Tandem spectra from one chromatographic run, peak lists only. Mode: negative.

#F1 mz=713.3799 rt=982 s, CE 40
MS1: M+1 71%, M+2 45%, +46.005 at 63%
strong (>30%): 87.0091 302.2901 469.1609 470.4520 713.3746
medium (5-30%): 177.9511

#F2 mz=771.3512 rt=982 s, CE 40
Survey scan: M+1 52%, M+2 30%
strong (>30%): 78.9594 115.9212 130.9449 152.9958 155.0290 281.2511 282.2482 292.2950 302.2679 302.3084 662.0399

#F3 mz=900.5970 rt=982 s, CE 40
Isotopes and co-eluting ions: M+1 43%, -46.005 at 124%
strong (>30%): 141.0174 809.9926
medium (5-30%): 78.9593 154.1010 274.3133 363.4033 414.7337

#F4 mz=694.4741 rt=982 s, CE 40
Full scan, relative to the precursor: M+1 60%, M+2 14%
strong (>30%): 115.9210 130.9447 302.2939
medium (5-30%): 100.9344 128.9940 186.1068 268.7230 514.5504

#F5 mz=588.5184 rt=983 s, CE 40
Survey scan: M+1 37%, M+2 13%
strong (>30%): 588.5194
medium (5-30%): 61.0104 129.9112 172.9669 261.9008 302.3081 526.4993 586.4390

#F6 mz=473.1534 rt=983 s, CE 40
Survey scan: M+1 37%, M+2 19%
strong (>30%): 473.1527
medium (5-30%): 165.1298 211.2675 214.9150 228.9296 270.9234 284.9372 302.3032 328.0150 423.1156 441.1256 455.1424

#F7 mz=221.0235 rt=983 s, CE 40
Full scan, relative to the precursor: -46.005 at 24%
strong (>30%): 221.0241
medium (5-30%): 89.0029
weak (<5%): 53.0602 118.1533 144.9842 199.2087 203.0148

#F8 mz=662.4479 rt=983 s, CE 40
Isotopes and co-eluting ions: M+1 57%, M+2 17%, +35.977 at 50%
strong (>30%): 115.9210
medium (5-30%): 116.9284 127.0309 234.9822 247.8276 276.9393 405.7140 408.2207 450.2830

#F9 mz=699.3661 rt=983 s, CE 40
strong (>30%): 255.2337 281.2497 699.3610
medium (5-30%): 78.9594 152.9960 302.2654 302.3033 363.1483 395.1759 396.2169 417.2390 439.1104 455.1425 639.3990

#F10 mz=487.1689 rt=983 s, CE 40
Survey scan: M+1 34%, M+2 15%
strong (>30%): 487.1694
medium (5-30%): 199.0011 242.9463 284.9398 302.2858 423.1165 440.8207 455.1416 457.4200

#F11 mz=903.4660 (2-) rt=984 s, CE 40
strong (>30%): 903.4639
medium (5-30%): 139.9372 267.6703 290.0914 339.3270 828.2490 1024.8967 1477.5573 1516.8289

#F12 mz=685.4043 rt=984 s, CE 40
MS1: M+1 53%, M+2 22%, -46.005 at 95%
strong (>30%): 363.1491 381.1602 625.3831
medium (5-30%): 210.9557 276.3071 302.2992 423.1143 441.1275 459.1383 597.0806 639.4031
weak (<5%): 149.1228 180.8401 270.9221 311.9109

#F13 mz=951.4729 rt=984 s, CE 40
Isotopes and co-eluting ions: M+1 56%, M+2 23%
strong (>30%): 78.9592 283.2651 302.2953 951.4739
medium (5-30%): 101.1410 152.9965 245.9347 473.9191 554.1998

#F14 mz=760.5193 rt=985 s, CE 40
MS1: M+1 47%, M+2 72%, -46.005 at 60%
strong (>30%): 78.9593 152.9962 255.2334 281.2490 673.4810
medium (5-30%): 96.9697 101.1365 115.9213 143.1786 240.8320 391.2243 394.0260 409.2372 541.9606 542.0603 703.2789

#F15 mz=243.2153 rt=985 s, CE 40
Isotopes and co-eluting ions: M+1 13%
strong (>30%): 243.2161
medium (5-30%): 141.9290 142.9250 184.9327 227.1841

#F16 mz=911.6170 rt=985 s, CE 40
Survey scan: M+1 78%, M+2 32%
strong (>30%): 302.2752 607.3702 667.3359 851.5878
medium (5-30%): 166.8677 204.0843 310.1441 341.7309 375.8677 593.7667 848.5294

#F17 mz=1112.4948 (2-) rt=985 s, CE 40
strong (>30%): 290.0889 302.2916 1082.4674 1112.4875
medium (5-30%): 178.1862 257.1823 367.8164 401.1056 446.8946 562.5189 1260.7903 1601.8042

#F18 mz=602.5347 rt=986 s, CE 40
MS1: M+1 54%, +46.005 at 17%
strong (>30%): 302.2839 602.5360
medium (5-30%): 62.0568 75.0261 150.9718 285.2237

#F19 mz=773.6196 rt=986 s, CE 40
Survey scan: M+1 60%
strong (>30%): 78.9595 281.2489 302.3021 773.6306
medium (5-30%): 121.0546 138.9213 282.2525 287.8428 502.5501

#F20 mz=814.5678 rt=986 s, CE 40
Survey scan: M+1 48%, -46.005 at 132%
strong (>30%): 59.0138 71.0904 78.9589 130.0774 255.2350 277.2185 303.2346 331.2674 360.8783 461.3616 482.1869 740.5267

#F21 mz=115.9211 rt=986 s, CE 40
strong (>30%): 99.9261 115.9210

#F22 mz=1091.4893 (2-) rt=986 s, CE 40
strong (>30%): 290.0885 1091.4896
medium (5-30%): 291.0936 302.3059 347.0083 638.1047 1310.6985 1892.8761 1893.8782 1894.8757
weak (<5%): 187.9545 203.6907 287.9444 290.1215 346.0069 637.1029 639.1047 1545.8784 1578.2994 1601.7677

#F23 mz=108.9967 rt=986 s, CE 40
strong (>30%): 76.9704
medium (5-30%): 60.9752 90.9861 94.9808 108.9966

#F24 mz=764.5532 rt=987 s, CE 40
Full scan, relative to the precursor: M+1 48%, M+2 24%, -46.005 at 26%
strong (>30%): 59.0140 227.2020 255.2336 302.2851 690.5066
medium (5-30%): 78.9593 196.0390 259.8088 274.8819 303.2328 436.1805

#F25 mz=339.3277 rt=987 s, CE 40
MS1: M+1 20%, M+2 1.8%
strong (>30%): 339.3275
weak (<5%): 317.7145

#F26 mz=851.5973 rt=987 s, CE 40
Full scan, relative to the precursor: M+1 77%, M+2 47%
strong (>30%): 607.3732 851.5983
medium (5-30%): 78.9593 80.0230 149.1406 192.0515 255.2336 302.2949 363.1489 437.1696 560.8829 591.3394

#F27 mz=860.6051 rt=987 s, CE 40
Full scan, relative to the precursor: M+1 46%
strong (>30%): 78.9593 281.2500 302.3060
medium (5-30%): 104.8855 109.9863 492.1299 515.0085 725.5107 726.4675

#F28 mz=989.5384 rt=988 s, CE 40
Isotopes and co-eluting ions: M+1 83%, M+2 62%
strong (>30%): 501.0938
medium (5-30%): 86.0109 220.7588 302.3022 680.6559 727.3013 734.0927 745.3173

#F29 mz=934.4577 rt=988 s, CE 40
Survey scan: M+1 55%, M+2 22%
strong (>30%): 78.9593 196.8959 283.2650 431.1598 666.4625 831.2352
medium (5-30%): 68.0385 101.1353 117.8918 158.1557 261.7807 299.7575

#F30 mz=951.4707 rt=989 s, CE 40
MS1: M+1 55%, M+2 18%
strong (>30%): 78.9593 283.2660 951.4661
medium (5-30%): 80.9690 104.9581 152.9963 220.1492 269.9355 287.9486 554.2020

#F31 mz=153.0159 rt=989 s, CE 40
strong (>30%): 133.0096
medium (5-30%): 78.9592 153.0161
weak (<5%): 134.0089

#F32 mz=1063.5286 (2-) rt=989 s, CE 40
strong (>30%): 290.0898 917.4758 917.9743 918.4885 1544.8699 1545.8772
medium (5-30%): 183.1757 220.5284 302.2961 392.7149 519.2437 575.1301 581.1843 612.5765 729.3077 797.7433 1031.4867 1049.5038 1063.5332 1160.4910 1546.8831

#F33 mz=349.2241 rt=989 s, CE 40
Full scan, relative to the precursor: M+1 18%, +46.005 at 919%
strong (>30%): 302.2876 349.2242
medium (5-30%): 112.0587 317.2007 336.7111

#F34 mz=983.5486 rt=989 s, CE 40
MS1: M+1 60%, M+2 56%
strong (>30%): 115.9211
medium (5-30%): 130.9444 302.2802 478.8266 484.4630 808.7928

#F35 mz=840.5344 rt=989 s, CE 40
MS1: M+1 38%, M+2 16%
strong (>30%): 59.0139 78.9591 253.2173 255.2331 302.2672 302.3037 327.2329 766.5386 790.5420
medium (5-30%): 229.2809 279.2346 415.9510 700.8478

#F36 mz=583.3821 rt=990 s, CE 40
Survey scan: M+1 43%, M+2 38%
strong (>30%): 341.4037 482.6975 512.9872 530.2589

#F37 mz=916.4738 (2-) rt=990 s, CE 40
strong (>30%): 916.4728
medium (5-30%): 290.0891 1542.8511 1543.8525
weak (<5%): 126.0563 130.9443 138.0564 142.0517 150.0567 154.0521 168.0671 170.0469 229.2379 255.2340 291.0938 302.3083 308.2965 581.1851 894.4808 894.9731

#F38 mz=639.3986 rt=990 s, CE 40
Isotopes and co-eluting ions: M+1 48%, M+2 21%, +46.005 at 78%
strong (>30%): 363.1492 395.1756
medium (5-30%): 639.3998
weak (<5%): 379.1418

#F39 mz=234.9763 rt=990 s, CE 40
strong (>30%): 59.0141
weak (<5%): 148.9397 207.9524

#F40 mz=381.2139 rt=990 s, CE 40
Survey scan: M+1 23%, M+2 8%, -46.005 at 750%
strong (>30%): 59.0140
medium (5-30%): 77.0978 321.1924 363.1497

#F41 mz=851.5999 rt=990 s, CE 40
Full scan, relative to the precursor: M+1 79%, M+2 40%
strong (>30%): 607.3732 851.5941
medium (5-30%): 78.9594 255.2344 328.2359 363.1497 437.1658 555.0964 591.3448 635.8571 669.2595 780.4796 791.5327
weak (<5%): 67.0326

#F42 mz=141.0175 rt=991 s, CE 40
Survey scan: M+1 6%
strong (>30%): 59.0141
medium (5-30%): 53.8328 53.8367 55.2751 57.6570 90.2233 92.7472 126.8716

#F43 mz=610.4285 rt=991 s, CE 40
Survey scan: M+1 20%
strong (>30%): 59.0141 302.3068 550.4036
medium (5-30%): 54.0524 61.9886 241.0568 263.1870 360.8293 420.2659 477.7652 499.6891

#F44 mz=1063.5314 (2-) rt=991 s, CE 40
strong (>30%): 290.0883 302.2835 917.4824 917.9828 918.4843 1544.8563 1545.8572
medium (5-30%): 163.6816 244.7397 348.8116 486.3857 507.7120 573.1330 574.1315 581.1887 729.3014 837.3122 1044.5938 1049.5013 1063.5338 1546.8826

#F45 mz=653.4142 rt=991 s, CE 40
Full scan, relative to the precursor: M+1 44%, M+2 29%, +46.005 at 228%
strong (>30%): 302.2845 409.1911 653.4101
medium (5-30%): 200.1716 386.3874 584.0353

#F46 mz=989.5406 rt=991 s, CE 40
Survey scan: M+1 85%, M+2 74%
strong (>30%): 501.0936
medium (5-30%): 84.9047 93.8837 129.9861 152.9545 161.0645 314.3911 357.9491 604.5439 727.3055 745.3179 756.4594 971.4872

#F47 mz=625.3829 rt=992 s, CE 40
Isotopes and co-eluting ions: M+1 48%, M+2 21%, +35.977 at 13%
strong (>30%): 381.1601
medium (5-30%): 210.9565 363.1499 365.1284 625.3826

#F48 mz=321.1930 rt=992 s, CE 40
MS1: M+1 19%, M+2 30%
strong (>30%): 76.9703 303.1829 321.1930
medium (5-30%): 94.9810 134.9941 302.2884 305.1636

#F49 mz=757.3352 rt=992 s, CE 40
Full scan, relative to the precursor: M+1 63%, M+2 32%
strong (>30%): 115.9211 130.9448 302.2864
medium (5-30%): 150.8827 153.8161 236.1274 383.0021

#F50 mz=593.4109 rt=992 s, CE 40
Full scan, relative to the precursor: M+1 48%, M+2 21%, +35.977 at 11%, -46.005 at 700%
strong (>30%): 55.9956 111.9848 195.0022 351.9440

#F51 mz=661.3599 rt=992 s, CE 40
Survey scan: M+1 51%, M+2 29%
strong (>30%): 302.2959
medium (5-30%): 83.9189 129.1036 625.3745

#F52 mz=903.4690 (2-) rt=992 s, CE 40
strong (>30%): 302.3065 903.4668
medium (5-30%): 152.9965 478.8639 791.5527 1582.6049

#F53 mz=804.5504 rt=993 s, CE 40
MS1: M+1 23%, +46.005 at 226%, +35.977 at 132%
strong (>30%): 78.9592 255.2343 341.2495
medium (5-30%): 75.0256 113.8534 281.2492 297.2584 302.3020 327.2353 804.5424

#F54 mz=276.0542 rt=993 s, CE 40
strong (>30%): 130.0177 131.0142 144.0339 145.0300 232.0484 276.0548

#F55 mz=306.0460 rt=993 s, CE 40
strong (>30%): 174.0242 288.0363 302.2805
medium (5-30%): 59.9374 104.9605 129.9089 145.9879 148.8148

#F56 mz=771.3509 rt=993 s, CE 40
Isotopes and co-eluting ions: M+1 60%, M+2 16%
strong (>30%): 281.2504
medium (5-30%): 67.9722 78.9592 108.9657 115.9213 119.0448 120.1220 191.7774 282.2523 384.3490 435.0292 603.6394

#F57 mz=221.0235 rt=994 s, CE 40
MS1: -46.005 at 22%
strong (>30%): 221.0239
medium (5-30%): 89.0025
weak (<5%): 177.0168 203.0146

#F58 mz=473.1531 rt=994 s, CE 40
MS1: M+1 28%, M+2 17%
strong (>30%): 473.1530
medium (5-30%): 114.8407 144.1682 228.9306 270.9240 294.7952 423.1176 432.3152

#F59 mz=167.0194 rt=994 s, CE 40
strong (>30%): 134.9928 147.0252
medium (5-30%): 80.0663

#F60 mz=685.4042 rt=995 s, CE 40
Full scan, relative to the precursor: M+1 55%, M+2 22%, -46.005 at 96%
strong (>30%): 363.1489 381.1606 625.3847
medium (5-30%): 64.0739 78.9954 139.0550 173.0156 213.2198 302.2982 346.3543 365.1289 389.2839 423.1154 436.6587 441.1262

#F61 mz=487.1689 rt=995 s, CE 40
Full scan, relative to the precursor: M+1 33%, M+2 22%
strong (>30%): 487.1694
medium (5-30%): 67.0490 168.8712 202.9429 209.9720 242.9457 290.2578 455.1410

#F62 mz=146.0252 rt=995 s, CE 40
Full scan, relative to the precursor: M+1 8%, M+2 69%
strong (>30%): 146.0253
medium (5-30%): 103.3682

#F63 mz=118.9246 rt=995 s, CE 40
strong (>30%): 118.9247
medium (5-30%): 101.9243
weak (<5%): 52.5076 60.8711 77.2716 82.0377

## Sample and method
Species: Mus musculus
MS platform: Thermo Q Exactive HF hybrid Orbitrap
Material: anterior cingulate cortex
Genotype: wild type
Strain: C57 (wild-type control for Shank3b)
Sample: treatment: WT; chromatography: Reversed phase; Thermo Hypersil GOLD aQ (100 x 2.1mm,1.9um); sample source: Anterior Cingulate Cortex
Project: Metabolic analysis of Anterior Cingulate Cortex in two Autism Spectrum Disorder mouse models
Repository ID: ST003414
